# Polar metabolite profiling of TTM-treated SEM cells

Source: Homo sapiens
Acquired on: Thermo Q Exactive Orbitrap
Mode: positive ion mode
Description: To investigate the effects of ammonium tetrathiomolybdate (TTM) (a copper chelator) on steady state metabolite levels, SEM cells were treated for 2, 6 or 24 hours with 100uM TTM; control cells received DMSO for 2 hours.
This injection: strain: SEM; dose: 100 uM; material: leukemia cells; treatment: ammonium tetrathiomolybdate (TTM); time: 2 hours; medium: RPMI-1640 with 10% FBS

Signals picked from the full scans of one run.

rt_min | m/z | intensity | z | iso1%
7.78 | 144.983 | 7.3e5 | - | -
7.78 | 345.081 | 2.8e5 | - | -
7.78 | 144.139 | 2.7e5 | - | -
7.78 | 161.056 | 2.1e5 | - | -
7.78 | 317.135 | 1.7e5 | - | -
7.78 | 412.146 | 1.6e5 | - | -
7.80 | 230.187 | 5.8e5 | - | -
7.80 | 426.989 | 5.1e5 | - | -
7.80 | 218.114 | 4.4e5 | - | -
7.80 | 302.099 | 3.3e5 | - | -
7.80 | 386.996 | 2.6e5 | - | -
7.80 | 403.086 | 2.6e5 | - | -
7.80 | 338.145 | 2.5e5 | - | -
7.80 | 138.092 | 2.5e5 | - | -
7.80 | 463.060 | 2.0e5 | - | -
7.80 | 354.140 | 2.0e5 | - | -
7.80 | 426.125 | 1.9e5 | - | -
7.80 | 301.151 | 1.9e5 | - | -
7.80 | 396.151 | 1.8e5 | - | -
7.80 | 206.067 | 1.8e5 | - | -
7.80 | 147.029 | 1.6e5 | - | -
7.80 | 300.119 | 1.5e5 | - | -
7.82 | 246.059 | 6.9e5 | - | -
7.82 | 521.114 | 3.0e5 | - | -
7.82 | 349.125 | 1.7e5 | - | -
7.82 | 281.077 | 1.5e5 | - | -
7.83 | 256.046 | 7.1e5 | - | -
7.83 | 144.175 | 2.2e5 | - | -
7.83 | 410.130 | 1.9e5 | - | -
7.83 | 306.075 | 1.9e5 | - | -
7.83 | 284.197 | 1.8e5 | - | -
7.83 | 250.052 | 1.7e5 | - | -
7.85 | 112.040 | 7.2e5 | - | -
7.85 | 195.038 | 2.4e5 | - | -
7.85 | 146.166 | 1.6e5 | - | -
7.87 | 317.079 | 4.3e5 | - | -
7.87 | 148.097 | 1.8e5 | - | -
7.87 | 414.103 | 1.8e5 | - | -
7.87 | 185.185 | 1.6e5 | - | -
7.87 | 258.109 | 1.5e5 | - | -
7.89 | 203.056 | 8.7e5 | - | -
7.89 | 244.130 | 2.6e5 | - | -
7.89 | 188.036 | 2.3e5 | - | -
7.89 | 307.041 | 1.9e5 | - | -
7.91 | 375.084 | 5.9e5 | - | -
7.91 | 154.044 | 5.1e5 | - | -
7.91 | 413.111 | 3.8e5 | - | -
7.91 | 325.104 | 2.2e5 | - | -
7.93 | 354.083 | 2.8e5 | - | -
7.93 | 74.024 | 2.3e5 | - | -
7.93 | 247.031 | 2.0e5 | - | -
7.93 | 241.023 | 1.8e5 | - | -
7.95 | 810.135 | 6.7e5 | 1 | 31
7.95 | 167.053 | 3.7e5 | - | -
7.95 | 369.072 | 2.4e5 | - | -
7.95 | 250.072 | 2.1e5 | - | -
7.95 | 260.125 | 2.0e5 | - | -
7.95 | 147.092 | 1.7e5 | - | -
7.95 | 118.075 | 1.4e5 | - | -
7.97 | 186.054 | 7.3e5 | - | -
7.97 | 287.096 | 3.4e5 | - | -
7.97 | 116.075 | 3.2e5 | - | -
7.97 | 308.134 | 2.3e5 | - | -
7.97 | 259.101 | 1.9e5 | - | -
7.99 | 377.100 | 4.9e5 | - | -
7.99 | 239.103 | 4.4e5 | - | -
7.99 | 168.043 | 3.7e5 | - | -
7.99 | 305.135 | 3.2e5 | - | -
7.99 | 330.119 | 3.1e5 | - | -
7.99 | 137.040 | 3.1e5 | - | -
7.99 | 140.071 | 2.8e5 | - | -
7.99 | 166.061 | 1.9e5 | - | -
8.01 | 185.046 | 5.1e5 | - | -
8.01 | 293.107 | 3.7e5 | - | -
8.01 | 251.124 | 2.7e5 | - | -
8.01 | 296.132 | 2.5e5 | - | -
8.03 | 221.066 | 6.0e5 | - | -
8.03 | 188.104 | 5.4e5 | - | -
8.03 | 245.085 | 4.1e5 | - | -
8.03 | 361.125 | 3.4e5 | - | -
8.03 | 131.118 | 2.7e5 | - | -
8.03 | 72.045 | 2.4e5 | - | -
8.04 | 245.077 | 9.6e5 | - | -
8.04 | 269.040 | 7.8e5 | - | -
8.04 | 346.094 | 5.6e5 | - | -
8.04 | 188.092 | 5.6e5 | - | -
8.04 | 179.082 | 5.5e5 | - | -
8.04 | 205.090 | 5.0e5 | - | -
8.04 | 283.093 | 4.7e5 | - | -
8.04 | 258.061 | 4.5e5 | - | -
8.04 | 124.040 | 4.3e5 | - | -
8.04 | 319.114 | 4.3e5 | - | -
8.04 | 326.109 | 4.1e5 | - | -
8.04 | 158.082 | 4.0e5 | - | -
8.04 | 344.065 | 3.8e5 | - | -
8.04 | 270.098 | 3.7e5 | - | -
8.04 | 208.046 | 3.5e5 | - | -
8.04 | 138.032 | 3.3e5 | - | -
8.04 | 159.150 | 3.3e5 | - | -
8.04 | 347.005 | 2.7e5 | - | -
